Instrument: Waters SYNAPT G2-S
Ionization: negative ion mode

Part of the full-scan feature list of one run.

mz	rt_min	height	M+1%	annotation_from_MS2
339.108	5.60	1.8e5	-
439.160	5.60	1.2e5	19	C21H27O10-
543.280	5.60	1.0e5	-
407.095	5.60	2.9e4	-
461.142	5.60	2.7e4	-
451.124	5.60	5.7e3	-
341.114	5.60	4.0e3	-
377.180	5.60	4.0e3	-
529.130	5.60	3.4e3	-
445.190	5.60	2.5e3	-
473.145	5.65	5.6e4	-
398.127	5.65	2.6e3	28
243.033	5.73	3.6e5	-
327.108	5.73	1.4e4	-
163.076	5.73	1.0e4	-
347.169	5.79	2.9e4	-
383.169	5.79	2.1e4	20
385.185	5.79	1.1e4	-
213.022	5.79	9.2e3	-
481.242	5.79	5.7e3	-
415.158	5.79	4.2e3	-
451.157	5.79	3.1e3	-
229.017	5.79	2.7e3	-
427.159	5.85	8.1e3	-
385.149	5.85	4.4e3	23
401.144	5.85	4.0e3	22
337.092	5.85	3.7e3	-
450.176	5.93	7.3e3	-
396.111	5.93	5.5e3	23
243.123	5.93	5.4e3	-
477.233	5.93	5.1e3	-
239.128	5.93	4.5e3	-
287.149	5.93	3.8e3	-
345.155	5.99	3.4e4	-
609.251	5.99	3.1e4	-
387.165	5.99	1.1e4	24
245.139	5.99	9.7e3	-
162.023	5.99	5.1e3	-
339.108	5.99	3.7e3	-
451.123	5.99	3.2e3	-
297.133	6.07	7.5e4	-
439.159	6.07	1.8e4	-
445.206	6.07	1.8e4	25
317.123	6.07	9.9e3	12
361.149	6.07	5.8e3	-
257.139	6.07	5.6e3	-
453.174	6.07	5.6e3	-
385.110	6.07	5.3e3	-
435.186	6.07	4.6e3	-
478.170	6.07	4.2e3	-
263.128	6.07	3.7e3	-
223.134	6.07	3.6e3	-
563.138	6.07	2.8e3	-
346.168	6.07	2.6e3	-
411.201	6.13	1.0e5	22
383.152	6.13	5.3e4	21	C19H27O6S-
431.227	6.13	4.1e4	22
201.113	6.13	3.4e4	-
503.190	6.13	1.7e4	32
223.095	6.13	1.1e4	-
479.188	6.13	8.3e3	-
387.200	6.13	6.9e3	-
409.185	6.13	5.5e3	-
359.133	6.13	4.7e3	-
407.191	6.13	3.9e3	-
246.074	6.13	3.7e3	27
403.160	6.13	3.7e3	23
499.215	6.13	3.6e3	-
539.248	6.21	1.7e6	27
462.175	6.21	8.4e4	24
431.191	6.21	3.0e4	18
179.108	6.21	8.2e3	-
447.221	6.21	6.9e3	24
185.118	6.21	2.6e3	-
231.033	6.27	1.6e5	-
425.180	6.27	3.6e4	23
213.113	6.27	1.7e4	-
267.123	6.27	1.5e4	-
509.237	6.27	1.1e4	-
464.189	6.27	7.7e3	-
459.149	6.27	5.2e3	-
235.095	6.27	4.5e3	-
503.248	6.27	4.4e3	-
548.306	6.27	3.9e3	-
541.263	6.33	6.9e5	-
327.144	6.33	6.3e4	16
525.268	6.33	2.1e4	28
273.170	6.33	1.8e4	15
583.309	6.33	1.6e4	-
483.257	6.33	8.0e3	-
395.131	6.33	4.1e3	-
423.164	6.33	3.0e3	-
352.085	6.41	1.0e6	14
481.242	6.41	2.7e5	23	C25H37O9-
511.252	6.41	7.7e4	26
341.123	6.41	3.2e4	-
549.229	6.41	1.3e4	-
469.169	6.41	1.3e4	-
319.138	6.41	8.1e3	-
409.110	6.41	6.2e3	-
